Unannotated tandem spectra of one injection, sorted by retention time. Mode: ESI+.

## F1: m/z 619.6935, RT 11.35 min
<peaks>
m/z = 86.0857; height = 139
m/z = 108.0895; height = 133
m/z = 273.1721; height = 143
m/z = 315.2051; height = 181
m/z = 377.2585; height = 137
m/z = 380.7623; height = 144
m/z = 439.8115; height = 160
m/z = 461.3126; height = 216
m/z = 533.3680; height = 214
m/z = 547.3682; height = 139
m/z = 548.3986; height = 141
m/z = 569.1498; height = 135
m/z = 612.4625; height = 135
m/z = 619.6899; height = 1000
</peaks>

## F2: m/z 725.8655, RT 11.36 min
<peaks>
m/z = 380.2599; height = 74
m/z = 389.2703; height = 66
m/z = 409.2865; height = 56
m/z = 438.3078; height = 47
m/z = 496.3605; height = 52
m/z = 496.8566; height = 49
m/z = 621.4366; height = 53
m/z = 706.1814; height = 526
m/z = 706.3188; height = 50
m/z = 706.5169; height = 563
m/z = 706.8514; height = 307
m/z = 707.1901; height = 139
m/z = 723.1917; height = 44
m/z = 725.8665; height = 1000
</peaks>

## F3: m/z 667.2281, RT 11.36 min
<peaks>
m/z = 233.1853; height = 64
m/z = 349.2093; height = 73
m/z = 374.2470; height = 81
m/z = 377.2361; height = 67
m/z = 417.2853; height = 75
m/z = 454.2981; height = 78
m/z = 469.3218; height = 66
m/z = 532.7114; height = 64
m/z = 533.3660; height = 72
m/z = 541.3743; height = 71
m/z = 620.4536; height = 66
m/z = 658.4747; height = 67
m/z = 663.0585; height = 66
m/z = 667.2234; height = 1000
</peaks>

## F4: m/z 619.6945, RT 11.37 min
<peaks>
m/z = 267.1921; height = 162
m/z = 290.9589; height = 160
m/z = 380.2634; height = 156
m/z = 429.2977; height = 153
m/z = 438.3056; height = 153
m/z = 461.3071; height = 160
m/z = 476.0120; height = 294
m/z = 489.8681; height = 183
m/z = 511.3596; height = 158
m/z = 540.0270; height = 177
m/z = 549.3950; height = 211
m/z = 605.3246; height = 160
m/z = 617.4425; height = 185
m/z = 619.6938; height = 1000
</peaks>

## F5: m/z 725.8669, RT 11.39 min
<peaks>
m/z = 389.2787; height = 24
m/z = 409.2881; height = 32
m/z = 438.3076; height = 28
m/z = 447.3166; height = 47
m/z = 467.3325; height = 29
m/z = 496.3538; height = 22
m/z = 525.3821; height = 30
m/z = 554.9089; height = 30
m/z = 563.4072; height = 24
m/z = 706.1779; height = 116
m/z = 706.5189; height = 138
m/z = 706.8497; height = 67
m/z = 707.1942; height = 40
m/z = 725.8679; height = 1000
</peaks>

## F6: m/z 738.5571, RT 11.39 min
<peaks>
m/z = 186.1315; height = 744
m/z = 373.2579; height = 744
m/z = 380.2621; height = 825
m/z = 389.2701; height = 663
m/z = 409.2836; height = 726
m/z = 431.3010; height = 553
m/z = 438.3073; height = 708
m/z = 447.3175; height = 1000
m/z = 460.3238; height = 858
m/z = 489.8435; height = 553
m/z = 735.8742; height = 574
m/z = 736.5276; height = 919
m/z = 736.7655; height = 665
m/z = 737.0228; height = 708
</peaks>

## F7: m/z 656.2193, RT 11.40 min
<peaks>
m/z = 177.1203; height = 86
m/z = 184.9902; height = 80
m/z = 316.1991; height = 78
m/z = 366.2653; height = 92
m/z = 374.2524; height = 74
m/z = 412.2813; height = 80
m/z = 417.2851; height = 98
m/z = 431.8019; height = 75
m/z = 439.2960; height = 71
m/z = 483.6709; height = 73
m/z = 511.3621; height = 102
m/z = 540.8860; height = 83
m/z = 606.4261; height = 83
m/z = 656.2169; height = 1000
</peaks>

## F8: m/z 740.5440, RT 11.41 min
<peaks>
m/z = 402.2784; height = 13
m/z = 402.7777; height = 15
m/z = 431.3036; height = 26
m/z = 438.3098; height = 18
m/z = 447.3138; height = 15
m/z = 460.3220; height = 31
m/z = 467.3339; height = 16
m/z = 491.3416; height = 12
m/z = 679.4938; height = 17
m/z = 723.5233; height = 14
m/z = 724.5243; height = 14
m/z = 736.7765; height = 13
m/z = 737.5449; height = 14
m/z = 740.5441; height = 1000
</peaks>

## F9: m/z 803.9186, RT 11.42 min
<peaks>
m/z = 410.2695; height = 30
m/z = 468.8246; height = 30
m/z = 497.8484; height = 33
m/z = 526.3696; height = 42
m/z = 555.3899; height = 33
m/z = 555.8880; height = 35
m/z = 591.4153; height = 30
m/z = 591.9201; height = 34
m/z = 740.2076; height = 34
m/z = 740.5504; height = 52
m/z = 754.8787; height = 82
m/z = 755.2224; height = 98
m/z = 755.5515; height = 58
m/z = 803.9191; height = 1000
</peaks>

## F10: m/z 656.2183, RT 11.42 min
<peaks>
m/z = 362.9135; height = 111
m/z = 397.2704; height = 96
m/z = 409.7905; height = 92
m/z = 439.2978; height = 149
m/z = 444.8036; height = 99
m/z = 446.2933; height = 123
m/z = 460.3295; height = 95
m/z = 495.3485; height = 134
m/z = 496.3445; height = 92
m/z = 504.3540; height = 147
m/z = 584.4348; height = 103
m/z = 638.5392; height = 104
m/z = 653.4568; height = 94
m/z = 656.2177; height = 1000
</peaks>

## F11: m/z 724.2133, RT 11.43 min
<peaks>
m/z = 380.2672; height = 833
m/z = 389.2703; height = 566
m/z = 438.3078; height = 820
m/z = 438.8063; height = 876
m/z = 447.3101; height = 842
m/z = 467.3289; height = 1000
m/z = 496.3529; height = 669
m/z = 505.3571; height = 652
m/z = 525.8798; height = 526
m/z = 554.3977; height = 635
m/z = 563.4039; height = 654
m/z = 679.4897; height = 707
m/z = 721.1947; height = 820
m/z = 721.8684; height = 686
</peaks>

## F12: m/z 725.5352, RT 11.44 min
<peaks>
m/z = 331.2231; height = 20
m/z = 380.2701; height = 22
m/z = 389.2711; height = 25
m/z = 409.2909; height = 25
m/z = 409.7904; height = 23
m/z = 438.8110; height = 18
m/z = 447.3177; height = 24
m/z = 467.3322; height = 27
m/z = 467.8367; height = 22
m/z = 496.3549; height = 40
m/z = 505.3621; height = 20
m/z = 506.3698; height = 18
m/z = 563.4083; height = 22
m/z = 725.5358; height = 1000
</peaks>

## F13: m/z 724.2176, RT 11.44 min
<peaks>
m/z = 380.2668; height = 438
m/z = 389.2710; height = 684
m/z = 409.2872; height = 521
m/z = 438.3105; height = 688
m/z = 438.8106; height = 449
m/z = 447.3156; height = 786
m/z = 467.3330; height = 821
m/z = 496.3540; height = 1000
m/z = 496.8552; height = 437
m/z = 525.3800; height = 437
m/z = 563.4068; height = 483
m/z = 621.4510; height = 458
m/z = 721.1920; height = 437
m/z = 721.5277; height = 447
</peaks>

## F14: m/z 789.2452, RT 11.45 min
<peaks>
m/z = 438.3206; height = 42
m/z = 505.3587; height = 44
m/z = 518.3597; height = 43
m/z = 533.3743; height = 75
m/z = 562.4016; height = 45
m/z = 665.4943; height = 45
m/z = 725.5333; height = 49
m/z = 726.1995; height = 59
m/z = 740.2086; height = 175
m/z = 740.5469; height = 218
m/z = 740.8786; height = 168
m/z = 741.2148; height = 162
m/z = 741.5471; height = 70
m/z = 789.2465; height = 1000
</peaks>

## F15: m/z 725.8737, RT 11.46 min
<peaks>
m/z = 186.1351; height = 14
m/z = 389.2744; height = 16
m/z = 409.2922; height = 24
m/z = 409.7940; height = 17
m/z = 438.3125; height = 31
m/z = 447.3191; height = 19
m/z = 467.3371; height = 19
m/z = 496.3625; height = 23
m/z = 525.3806; height = 17
m/z = 525.8860; height = 16
m/z = 554.9094; height = 14
m/z = 563.4088; height = 17
m/z = 679.5016; height = 15
m/z = 725.8744; height = 1000
</peaks>

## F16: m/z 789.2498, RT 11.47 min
<peaks>
m/z = 179.1330; height = 24
m/z = 431.2896; height = 24
m/z = 475.3333; height = 26
m/z = 475.8374; height = 40
m/z = 496.3510; height = 33
m/z = 621.4563; height = 27
m/z = 725.5359; height = 43
m/z = 725.8620; height = 25
m/z = 726.2076; height = 26
m/z = 740.2155; height = 87
m/z = 740.5439; height = 115
m/z = 740.8852; height = 123
m/z = 741.2216; height = 73
m/z = 789.2509; height = 1000
</peaks>

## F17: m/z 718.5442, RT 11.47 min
<peaks>
m/z = 117.0987; height = 343
m/z = 233.1884; height = 354
m/z = 313.2191; height = 442
m/z = 351.2433; height = 517
m/z = 380.2674; height = 489
m/z = 409.2918; height = 829
m/z = 438.3142; height = 1000
m/z = 447.3202; height = 566
m/z = 467.3362; height = 700
m/z = 467.8401; height = 508
m/z = 496.3586; height = 660
m/z = 496.8610; height = 398
m/z = 505.3625; height = 414
m/z = 525.3809; height = 483
</peaks>

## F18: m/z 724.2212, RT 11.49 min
<peaks>
m/z = 380.2682; height = 482
m/z = 409.2910; height = 474
m/z = 438.3105; height = 1000
m/z = 447.3218; height = 434
m/z = 467.3356; height = 442
m/z = 467.8357; height = 478
m/z = 496.3595; height = 461
m/z = 496.8617; height = 301
m/z = 505.3651; height = 387
m/z = 525.3794; height = 350
m/z = 554.4021; height = 299
m/z = 563.4129; height = 545
m/z = 621.4513; height = 345
m/z = 679.4936; height = 307
</peaks>

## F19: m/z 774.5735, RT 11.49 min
<peaks>
m/z = 371.2588; height = 61
m/z = 389.2751; height = 66
m/z = 477.3344; height = 55
m/z = 511.3726; height = 104
m/z = 725.5352; height = 252
m/z = 725.8724; height = 573
m/z = 726.2051; height = 536
m/z = 726.2950; height = 55
m/z = 726.5452; height = 218
m/z = 726.8859; height = 91
m/z = 727.2142; height = 72
m/z = 755.5495; height = 59
m/z = 773.0664; height = 60
m/z = 774.5717; height = 1000
</peaks>

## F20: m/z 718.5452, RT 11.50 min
<peaks>
m/z = 117.1007; height = 703
m/z = 175.1432; height = 987
m/z = 313.2154; height = 705
m/z = 380.2723; height = 901
m/z = 409.2886; height = 646
m/z = 409.7916; height = 630
m/z = 438.3167; height = 803
m/z = 438.8142; height = 1000
m/z = 467.3347; height = 805
m/z = 467.8401; height = 646
m/z = 496.3587; height = 838
m/z = 496.8672; height = 667
m/z = 505.3653; height = 613
m/z = 525.3824; height = 691
</peaks>

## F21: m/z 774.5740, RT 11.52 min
<peaks>
m/z = 175.1516; height = 36
m/z = 419.2914; height = 46
m/z = 424.2963; height = 47
m/z = 482.3461; height = 37
m/z = 655.9784; height = 39
m/z = 725.5363; height = 294
m/z = 725.8701; height = 546
m/z = 726.2079; height = 370
m/z = 726.5402; height = 129
m/z = 726.8712; height = 83
m/z = 727.2121; height = 47
m/z = 740.5328; height = 41
m/z = 769.3113; height = 39
m/z = 774.5745; height = 1000
</peaks>

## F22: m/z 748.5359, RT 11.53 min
<peaks>
m/z = 157.1082; height = 45
m/z = 494.3223; height = 49
m/z = 564.4218; height = 50
m/z = 627.9540; height = 46
m/z = 706.8471; height = 63
m/z = 725.2742; height = 53
m/z = 725.5378; height = 846
m/z = 725.6831; height = 71
m/z = 725.8734; height = 1000
m/z = 726.2061; height = 764
m/z = 726.5413; height = 422
m/z = 726.8701; height = 152
m/z = 727.1870; height = 59
m/z = 729.2203; height = 54
</peaks>

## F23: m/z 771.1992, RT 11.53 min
<peaks>
m/z = 99.0864; height = 66
m/z = 395.2698; height = 62
m/z = 432.3057; height = 57
m/z = 447.3192; height = 73
m/z = 482.3378; height = 117
m/z = 525.8766; height = 58
m/z = 535.3731; height = 57
m/z = 554.3935; height = 53
m/z = 720.8856; height = 57
m/z = 725.5358; height = 887
m/z = 725.8723; height = 1000
m/z = 726.2069; height = 658
m/z = 726.5402; height = 382
m/z = 726.8710; height = 161
</peaks>

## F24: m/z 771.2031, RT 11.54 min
<peaks>
m/z = 395.7822; height = 75
m/z = 409.2882; height = 83
m/z = 438.3117; height = 74
m/z = 438.8166; height = 61
m/z = 482.3490; height = 102
m/z = 540.3871; height = 110
m/z = 656.4792; height = 68
m/z = 709.5197; height = 77
m/z = 725.5378; height = 901
m/z = 725.8762; height = 1000
m/z = 726.2079; height = 708
m/z = 726.5384; height = 249
m/z = 726.8710; height = 177
m/z = 769.5653; height = 101
</peaks>

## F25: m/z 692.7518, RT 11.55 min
<peaks>
m/z = 255.0673; height = 136
m/z = 267.8651; height = 130
m/z = 377.2376; height = 130
m/z = 417.2851; height = 161
m/z = 454.8070; height = 148
m/z = 475.3249; height = 127
m/z = 563.3832; height = 130
m/z = 656.0054; height = 133
m/z = 656.2276; height = 129
m/z = 656.4869; height = 195
m/z = 689.7617; height = 176
m/z = 690.0104; height = 130
m/z = 690.2507; height = 152
m/z = 692.7491; height = 1000
</peaks>

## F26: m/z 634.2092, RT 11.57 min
<peaks>
m/z = 87.0519; height = 133
m/z = 117.1025; height = 156
m/z = 158.9757; height = 188
m/z = 330.2165; height = 133
m/z = 363.2230; height = 117
m/z = 371.9243; height = 123
m/z = 434.9669; height = 117
m/z = 475.8323; height = 139
m/z = 489.8500; height = 117
m/z = 505.3668; height = 117
m/z = 547.3951; height = 150
m/z = 591.2379; height = 118
m/z = 621.4442; height = 139
m/z = 634.2112; height = 1000
</peaks>

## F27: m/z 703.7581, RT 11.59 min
<peaks>
m/z = 90.9841; height = 197
m/z = 158.9738; height = 356
m/z = 163.0070; height = 241
m/z = 175.1466; height = 224
m/z = 194.1212; height = 192
m/z = 226.9626; height = 197
m/z = 230.1644; height = 214
m/z = 345.2348; height = 192
m/z = 372.3270; height = 192
m/z = 438.8106; height = 274
m/z = 496.8887; height = 209
m/z = 504.3482; height = 234
m/z = 700.5179; height = 249
m/z = 703.7622; height = 1000
</peaks>

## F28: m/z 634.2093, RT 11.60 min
<peaks>
m/z = 158.9734; height = 110
m/z = 175.1424; height = 90
m/z = 187.1220; height = 96
m/z = 227.0529; height = 102
m/z = 313.2193; height = 86
m/z = 329.2629; height = 117
m/z = 329.3494; height = 88
m/z = 352.2394; height = 111
m/z = 359.2021; height = 95
m/z = 396.9604; height = 88
m/z = 414.8062; height = 94
m/z = 432.2835; height = 93
m/z = 496.8551; height = 90
m/z = 634.2096; height = 1000
</peaks>

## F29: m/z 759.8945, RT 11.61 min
<peaks>
m/z = 373.2523; height = 45
m/z = 402.2870; height = 39
m/z = 431.3008; height = 43
m/z = 437.8025; height = 45
m/z = 448.3206; height = 37
m/z = 460.3221; height = 41
m/z = 460.8481; height = 47
m/z = 467.8423; height = 40
m/z = 518.3624; height = 40
m/z = 525.8738; height = 44
m/z = 679.5199; height = 73
m/z = 740.2178; height = 91
m/z = 740.5463; height = 61
m/z = 759.8947; height = 1000
</peaks>

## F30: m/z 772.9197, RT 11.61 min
<peaks>
m/z = 409.2849; height = 172
m/z = 438.8124; height = 114
m/z = 453.3229; height = 129
m/z = 482.3354; height = 112
m/z = 511.3612; height = 111
m/z = 540.3903; height = 147
m/z = 725.2382; height = 98
m/z = 725.5400; height = 1000
m/z = 725.8693; height = 760
m/z = 726.2053; height = 818
m/z = 726.5405; height = 385
m/z = 726.8773; height = 125
m/z = 727.2033; height = 121
m/z = 737.5443; height = 107
</peaks>

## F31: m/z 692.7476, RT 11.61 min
<peaks>
m/z = 173.1094; height = 77
m/z = 301.1985; height = 86
m/z = 396.2596; height = 73
m/z = 402.7643; height = 83
m/z = 417.2757; height = 91
m/z = 431.3151; height = 85
m/z = 509.0322; height = 84
m/z = 569.4304; height = 85
m/z = 656.2327; height = 154
m/z = 656.4785; height = 135
m/z = 661.0931; height = 88
m/z = 689.4949; height = 111
m/z = 691.1785; height = 113
m/z = 692.7474; height = 1000
</peaks>

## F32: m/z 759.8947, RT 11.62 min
<peaks>
m/z = 389.2764; height = 27
m/z = 447.3218; height = 29
m/z = 460.3246; height = 36
m/z = 467.3365; height = 22
m/z = 467.8364; height = 26
m/z = 489.3405; height = 23
m/z = 496.3571; height = 32
m/z = 505.3569; height = 28
m/z = 527.3502; height = 23
m/z = 547.9128; height = 26
m/z = 563.3970; height = 34
m/z = 634.9598; height = 22
m/z = 740.5377; height = 48
m/z = 759.8945; height = 1000
</peaks>

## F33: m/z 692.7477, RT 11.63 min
<peaks>
m/z = 151.0961; height = 241
m/z = 216.9879; height = 143
m/z = 331.2060; height = 142
m/z = 382.2632; height = 143
m/z = 421.9545; height = 263
m/z = 447.3141; height = 243
m/z = 491.3432; height = 154
m/z = 509.3594; height = 147
m/z = 562.3953; height = 145
m/z = 643.8127; height = 145
m/z = 689.2540; height = 405
m/z = 689.5153; height = 162
m/z = 690.8362; height = 198
m/z = 692.7454; height = 1000
</peaks>

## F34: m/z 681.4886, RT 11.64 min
<peaks>
m/z = 337.2311; height = 163
m/z = 338.2369; height = 128
m/z = 424.2905; height = 158
m/z = 446.3076; height = 155
m/z = 469.3313; height = 191
m/z = 519.8535; height = 128
m/z = 540.3876; height = 158
m/z = 555.3926; height = 155
m/z = 614.9131; height = 198
m/z = 644.9684; height = 181
m/z = 664.9782; height = 130
m/z = 670.4850; height = 155
m/z = 678.4932; height = 206
m/z = 681.4920; height = 1000
</peaks>

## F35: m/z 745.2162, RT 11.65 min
<peaks>
m/z = 371.2571; height = 68
m/z = 380.2650; height = 110
m/z = 438.8157; height = 57
m/z = 467.3253; height = 46
m/z = 525.8835; height = 50
m/z = 583.4156; height = 43
m/z = 725.5361; height = 304
m/z = 725.8682; height = 270
m/z = 726.1986; height = 257
m/z = 726.5413; height = 92
m/z = 726.8807; height = 69
m/z = 741.5635; height = 50
m/z = 743.4419; height = 44
m/z = 745.2170; height = 1000
</peaks>

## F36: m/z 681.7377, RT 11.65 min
<peaks>
m/z = 155.0804; height = 58
m/z = 313.2130; height = 60
m/z = 343.2351; height = 59
m/z = 388.2697; height = 63
m/z = 393.2842; height = 62
m/z = 423.2859; height = 59
m/z = 439.3068; height = 71
m/z = 479.3534; height = 57
m/z = 496.3474; height = 72
m/z = 526.3572; height = 58
m/z = 606.4373; height = 83
m/z = 647.1549; height = 57
m/z = 667.4943; height = 73
m/z = 681.7363; height = 1000
</peaks>

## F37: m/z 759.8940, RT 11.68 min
<peaks>
m/z = 117.0987; height = 29
m/z = 351.2448; height = 14
m/z = 371.2664; height = 15
m/z = 438.3103; height = 16
m/z = 447.3137; height = 17
m/z = 467.3292; height = 30
m/z = 489.3384; height = 14
m/z = 496.3576; height = 19
m/z = 547.3860; height = 22
m/z = 607.4315; height = 14
m/z = 612.4536; height = 18
m/z = 621.4514; height = 14
m/z = 723.5283; height = 17
m/z = 759.8948; height = 1000
</peaks>

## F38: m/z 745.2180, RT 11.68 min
<peaks>
m/z = 175.1414; height = 36
m/z = 331.2316; height = 39
m/z = 371.2577; height = 32
m/z = 380.2657; height = 33
m/z = 409.2896; height = 47
m/z = 467.3336; height = 39
m/z = 505.3618; height = 48
m/z = 525.3807; height = 47
m/z = 679.4907; height = 51
m/z = 725.5339; height = 72
m/z = 725.8649; height = 185
m/z = 726.2047; height = 84
m/z = 726.5387; height = 49
m/z = 745.2167; height = 1000
</peaks>

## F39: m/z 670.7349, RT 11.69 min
<peaks>
m/z = 90.9805; height = 205
m/z = 158.9961; height = 116
m/z = 226.9687; height = 152
m/z = 461.3189; height = 133
m/z = 464.3270; height = 111
m/z = 468.6551; height = 106
m/z = 555.3898; height = 174
m/z = 569.9066; height = 119
m/z = 586.7393; height = 111
m/z = 667.2279; height = 152
m/z = 667.4393; height = 133
m/z = 668.4482; height = 134
m/z = 668.4611; height = 118
m/z = 670.7336; height = 1000
</peaks>

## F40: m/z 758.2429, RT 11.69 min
<peaks>
m/z = 186.1359; height = 662
m/z = 373.2563; height = 815
m/z = 380.2645; height = 597
m/z = 402.2790; height = 1000
m/z = 409.2881; height = 763
m/z = 431.8083; height = 675
m/z = 433.3059; height = 669
m/z = 438.3085; height = 594
m/z = 460.8392; height = 601
m/z = 489.3454; height = 633
m/z = 518.3673; height = 792
m/z = 737.5456; height = 581
m/z = 740.2750; height = 786
m/z = 754.8791; height = 588
</peaks>

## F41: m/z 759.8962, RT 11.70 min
<peaks>
m/z = 179.1248; height = 16
m/z = 375.2522; height = 17
m/z = 380.2714; height = 29
m/z = 409.2957; height = 23
m/z = 431.3004; height = 21
m/z = 438.3138; height = 37
m/z = 460.8283; height = 19
m/z = 489.3419; height = 17
m/z = 496.3594; height = 20
m/z = 612.4573; height = 16
m/z = 666.4761; height = 16
m/z = 679.5067; height = 25
m/z = 737.5418; height = 18
m/z = 759.8978; height = 1000
</peaks>

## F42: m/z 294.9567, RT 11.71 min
<peaks>
m/z = 98.9679; height = 203
m/z = 107.0550; height = 174
m/z = 115.9707; height = 836
m/z = 116.9776; height = 225
m/z = 117.9662; height = 1000
m/z = 118.9670; height = 232
m/z = 119.9615; height = 406
m/z = 133.9831; height = 183
m/z = 135.9757; height = 192
m/z = 143.9757; height = 150
m/z = 148.9729; height = 155
m/z = 158.9727; height = 155
m/z = 172.0980; height = 166
m/z = 229.9784; height = 177
</peaks>

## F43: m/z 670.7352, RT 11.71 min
<peaks>
m/z = 158.9738; height = 120
m/z = 301.1883; height = 68
m/z = 402.2681; height = 111
m/z = 417.2856; height = 77
m/z = 423.2932; height = 70
m/z = 483.3415; height = 71
m/z = 504.3544; height = 69
m/z = 526.3767; height = 86
m/z = 578.4105; height = 85
m/z = 606.9388; height = 77
m/z = 666.6768; height = 85
m/z = 667.4873; height = 76
m/z = 667.7346; height = 117
m/z = 670.7338; height = 1000
</peaks>

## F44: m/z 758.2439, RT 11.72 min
<peaks>
m/z = 99.0871; height = 781
m/z = 117.0966; height = 1000
m/z = 175.1447; height = 708
m/z = 317.2166; height = 721
m/z = 402.2818; height = 837
m/z = 403.2924; height = 652
m/z = 430.2992; height = 678
m/z = 431.3044; height = 764
m/z = 431.8136; height = 704
m/z = 525.3843; height = 712
m/z = 563.4088; height = 695
m/z = 621.4595; height = 683
m/z = 740.2910; height = 721
m/z = 754.8880; height = 772
</peaks>

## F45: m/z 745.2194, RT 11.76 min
<peaks>
m/z = 389.2712; height = 18
m/z = 409.2966; height = 15
m/z = 438.3126; height = 24
m/z = 447.3135; height = 21
m/z = 467.3325; height = 16
m/z = 467.8372; height = 14
m/z = 496.3583; height = 21
m/z = 505.3603; height = 14
m/z = 525.3798; height = 21
m/z = 554.4012; height = 13
m/z = 679.4951; height = 16
m/z = 725.8679; height = 17
m/z = 737.5428; height = 15
m/z = 745.2193; height = 1000
</peaks>

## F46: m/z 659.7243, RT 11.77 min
<peaks>
m/z = 172.1141; height = 79
m/z = 220.1237; height = 76
m/z = 323.2372; height = 74
m/z = 423.2032; height = 91
m/z = 424.2894; height = 103
m/z = 424.8137; height = 107
m/z = 474.3144; height = 98
m/z = 496.8607; height = 101
m/z = 526.3827; height = 94
m/z = 562.3999; height = 95
m/z = 570.4147; height = 129
m/z = 576.9046; height = 75
m/z = 656.7088; height = 138
m/z = 659.7269; height = 1000
</peaks>

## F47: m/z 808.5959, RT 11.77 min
<peaks>
m/z = 409.3000; height = 52
m/z = 463.3073; height = 57
m/z = 466.3212; height = 50
m/z = 518.8678; height = 65
m/z = 525.8784; height = 57
m/z = 562.9045; height = 51
m/z = 665.4856; height = 50
m/z = 745.2200; height = 87
m/z = 757.1759; height = 50
m/z = 759.5574; height = 243
m/z = 759.8954; height = 394
m/z = 760.2306; height = 220
m/z = 760.5597; height = 121
m/z = 808.5948; height = 1000
</peaks>

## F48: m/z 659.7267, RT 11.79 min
<peaks>
m/z = 117.0934; height = 89
m/z = 158.1356; height = 72
m/z = 330.2208; height = 120
m/z = 352.2312; height = 106
m/z = 388.2752; height = 81
m/z = 391.2528; height = 101
m/z = 440.9644; height = 69
m/z = 459.3252; height = 86
m/z = 462.8369; height = 70
m/z = 604.4273; height = 71
m/z = 612.4596; height = 88
m/z = 652.4612; height = 82
m/z = 655.5427; height = 74
m/z = 659.7242; height = 1000
</peaks>

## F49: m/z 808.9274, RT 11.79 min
<peaks>
m/z = 117.0993; height = 103
m/z = 438.3091; height = 116
m/z = 447.3168; height = 119
m/z = 496.8511; height = 98
m/z = 547.3998; height = 96
m/z = 562.8990; height = 109
m/z = 563.4139; height = 135
m/z = 745.2140; height = 142
m/z = 745.5430; height = 98
m/z = 759.5530; height = 264
m/z = 759.8905; height = 156
m/z = 760.2252; height = 373
m/z = 760.5554; height = 211
m/z = 808.9310; height = 1000
</peaks>

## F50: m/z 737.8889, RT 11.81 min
<peaks>
m/z = 117.0968; height = 625
m/z = 331.2235; height = 338
m/z = 380.2649; height = 559
m/z = 380.7689; height = 350
m/z = 389.2724; height = 390
m/z = 409.2886; height = 1000
m/z = 437.3048; height = 344
m/z = 438.3110; height = 694
m/z = 438.8098; height = 583
m/z = 447.3110; height = 567
m/z = 467.3342; height = 572
m/z = 496.3535; height = 738
m/z = 525.3776; height = 395
m/z = 612.4385; height = 359
</peaks>

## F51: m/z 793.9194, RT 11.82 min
<peaks>
m/z = 257.8366; height = 48
m/z = 409.2877; height = 56
m/z = 511.3650; height = 99
m/z = 511.8653; height = 60
m/z = 726.2097; height = 52
m/z = 740.5175; height = 68
m/z = 744.8860; height = 396
m/z = 745.2167; height = 367
m/z = 745.5495; height = 374
m/z = 745.8807; height = 264
m/z = 746.2120; height = 146
m/z = 746.5472; height = 137
m/z = 747.2131; height = 50
m/z = 793.9186; height = 1000
</peaks>

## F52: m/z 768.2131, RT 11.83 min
<peaks>
m/z = 158.9684; height = 108
m/z = 380.2618; height = 92
m/z = 719.2495; height = 97
m/z = 744.8854; height = 867
m/z = 745.1406; height = 117
m/z = 745.2159; height = 1000
m/z = 745.4002; height = 104
m/z = 745.5485; height = 899
m/z = 745.8857; height = 367
m/z = 746.1599; height = 98
m/z = 746.2157; height = 237
m/z = 746.5478; height = 149
m/z = 746.8691; height = 99
m/z = 764.9080; height = 119
</peaks>

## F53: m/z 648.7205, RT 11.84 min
<peaks>
m/z = 148.9921; height = 156
m/z = 179.1243; height = 121
m/z = 312.7056; height = 123
m/z = 327.2393; height = 161
m/z = 431.3096; height = 125
m/z = 431.8121; height = 126
m/z = 445.3217; height = 139
m/z = 453.3026; height = 164
m/z = 489.3472; height = 134
m/z = 511.8795; height = 188
m/z = 634.4475; height = 131
m/z = 645.2056; height = 192
m/z = 645.3470; height = 128
m/z = 648.7172; height = 1000
</peaks>

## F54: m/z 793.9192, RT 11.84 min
<peaks>
m/z = 380.2726; height = 86
m/z = 454.3175; height = 54
m/z = 467.8393; height = 67
m/z = 482.3378; height = 45
m/z = 496.3734; height = 75
m/z = 695.9982; height = 45
m/z = 734.5740; height = 45
m/z = 744.8832; height = 182
m/z = 745.2184; height = 375
m/z = 745.5536; height = 387
m/z = 745.8856; height = 338
m/z = 746.2317; height = 141
m/z = 788.0696; height = 52
m/z = 793.9175; height = 1000
</peaks>

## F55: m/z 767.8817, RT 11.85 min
<peaks>
m/z = 725.8691; height = 87
m/z = 744.5162; height = 104
m/z = 744.8846; height = 596
m/z = 745.2163; height = 1000
m/z = 745.3155; height = 86
m/z = 745.5509; height = 747
m/z = 745.8873; height = 362
m/z = 746.2255; height = 179
m/z = 746.5353; height = 89
m/z = 746.5923; height = 77
m/z = 750.4733; height = 75
m/z = 764.2364; height = 78
m/z = 765.2511; height = 124
m/z = 765.5630; height = 120
</peaks>

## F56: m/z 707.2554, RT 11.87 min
<peaks>
m/z = 229.8250; height = 193
m/z = 349.2032; height = 270
m/z = 381.2497; height = 191
m/z = 402.2995; height = 184
m/z = 439.2806; height = 186
m/z = 482.8305; height = 239
m/z = 493.3196; height = 203
m/z = 504.3398; height = 230
m/z = 570.8964; height = 188
m/z = 671.4637; height = 205
m/z = 692.7504; height = 210
m/z = 695.8444; height = 203
m/z = 703.7595; height = 290
m/z = 707.2523; height = 1000
</peaks>

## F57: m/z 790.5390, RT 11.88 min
<peaks>
m/z = 172.1169; height = 80
m/z = 424.2901; height = 84
m/z = 438.3212; height = 103
m/z = 453.3235; height = 80
m/z = 525.3910; height = 78
m/z = 569.4022; height = 117
m/z = 744.8804; height = 773
m/z = 744.9550; height = 81
m/z = 745.2121; height = 954
m/z = 745.5479; height = 1000
m/z = 745.8813; height = 351
m/z = 746.2194; height = 91
m/z = 746.5590; height = 115
m/z = 788.5654; height = 107
</peaks>

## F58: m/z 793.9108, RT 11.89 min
<peaks>
m/z = 137.1209; height = 53
m/z = 371.2604; height = 59
m/z = 438.3081; height = 53
m/z = 438.8143; height = 60
m/z = 453.3086; height = 52
m/z = 535.3682; height = 51
m/z = 744.8755; height = 174
m/z = 745.2108; height = 336
m/z = 745.2805; height = 64
m/z = 745.5459; height = 314
m/z = 745.8821; height = 166
m/z = 746.2189; height = 151
m/z = 746.5441; height = 91
m/z = 793.9109; height = 1000
</peaks>

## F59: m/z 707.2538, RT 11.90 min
<peaks>
m/z = 163.0077; height = 400
m/z = 395.7648; height = 353
m/z = 441.2988; height = 192
m/z = 446.3328; height = 203
m/z = 519.3452; height = 197
m/z = 605.4343; height = 255
m/z = 642.4450; height = 318
m/z = 657.9360; height = 192
m/z = 659.9716; height = 321
m/z = 661.4694; height = 192
m/z = 670.7207; height = 192
m/z = 703.5060; height = 218
m/z = 703.9878; height = 203
m/z = 707.2567; height = 1000
</peaks>

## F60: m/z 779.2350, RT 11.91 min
<peaks>
m/z = 267.1974; height = 125
m/z = 389.2819; height = 130
m/z = 409.2869; height = 137
m/z = 439.3055; height = 122
m/z = 489.3263; height = 186
m/z = 489.3569; height = 127
m/z = 518.3725; height = 129
m/z = 546.4095; height = 142
m/z = 759.8931; height = 184
m/z = 760.2203; height = 218
m/z = 774.2418; height = 129
m/z = 774.7767; height = 132
m/z = 775.5589; height = 235
m/z = 779.2336; height = 1000
</peaks>

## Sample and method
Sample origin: Mus musculus
MS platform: maXis
Treatment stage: Treatment
Method: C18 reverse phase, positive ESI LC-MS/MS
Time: day of treatment: d2
Treatment: drinking water only (control)
Material: feces
Accession: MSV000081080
